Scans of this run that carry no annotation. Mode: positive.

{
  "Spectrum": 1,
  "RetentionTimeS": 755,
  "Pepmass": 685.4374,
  "peaks": [[683.3595, 42], [683.6372, 184], [685.4358, 999]]
}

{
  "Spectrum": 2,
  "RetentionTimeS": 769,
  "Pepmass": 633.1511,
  "peaks": [[90.9770, 107], [132.9871, 72], [158.9613, 55], [191.0288, 68], [197.0786, 60], [209.0761, 66], [226.9516, 98], [283.1197, 61], [321.1664, 60], [629.6173, 65], [631.3356, 61], [631.5443, 63], [631.5833, 63], [633.1497, 999]]
}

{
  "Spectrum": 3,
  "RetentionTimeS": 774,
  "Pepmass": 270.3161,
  "peaks": [[85.1019, 21], [158.1888, 47], [184.2060, 29], [186.2226, 274], [187.2238, 62], [230.1385, 23], [270.3160, 999]]
}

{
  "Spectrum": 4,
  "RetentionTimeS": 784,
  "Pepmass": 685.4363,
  "peaks": [[115.9637, 42], [123.0393, 44], [181.0874, 53], [249.1083, 38], [683.3557, 48], [683.5420, 42], [683.6196, 79], [683.6613, 47], [685.4365, 999]]
}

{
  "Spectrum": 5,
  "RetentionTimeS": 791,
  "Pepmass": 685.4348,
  "peaks": [[90.9760, 56], [103.0128, 29], [123.0441, 32], [683.6329, 100], [685.4354, 999]]
}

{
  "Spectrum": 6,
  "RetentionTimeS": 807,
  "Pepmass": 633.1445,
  "peaks": [[158.9643, 77], [197.0813, 60], [217.0810, 49], [226.9515, 54], [283.1135, 66], [321.1605, 48], [363.1790, 47], [391.2791, 46], [630.3942, 47], [633.1496, 999]]
}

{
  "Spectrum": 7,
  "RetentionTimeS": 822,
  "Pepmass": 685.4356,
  "peaks": [[107.9661, 79], [163.0743, 57], [226.9479, 48], [251.1236, 51], [682.4697, 40], [683.5940, 41], [685.4354, 999]]
}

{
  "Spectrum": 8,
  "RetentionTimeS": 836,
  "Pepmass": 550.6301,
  "peaks": [[90.9757, 29], [107.9660, 28], [123.0434, 32], [158.9630, 30], [165.0861, 24], [175.0331, 43], [181.0842, 30], [184.9804, 21], [205.0457, 22], [226.9521, 53], [298.3495, 21], [303.0714, 21], [322.9553, 20], [547.3943, 22], [550.6274, 999]]
}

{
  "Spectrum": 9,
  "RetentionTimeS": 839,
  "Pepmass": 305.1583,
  "peaks": [[91.0534, 68], [212.2372, 119], [261.1375, 33], [303.1466, 48], [305.1570, 999]]
}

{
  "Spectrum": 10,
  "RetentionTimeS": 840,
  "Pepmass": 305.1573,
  "peaks": [[91.0559, 59], [212.2366, 126], [213.2374, 25], [249.1110, 21], [303.1414, 53], [305.1568, 999]]
}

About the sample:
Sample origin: Homo sapiens
MS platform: maXis
Material: blood plasma
Data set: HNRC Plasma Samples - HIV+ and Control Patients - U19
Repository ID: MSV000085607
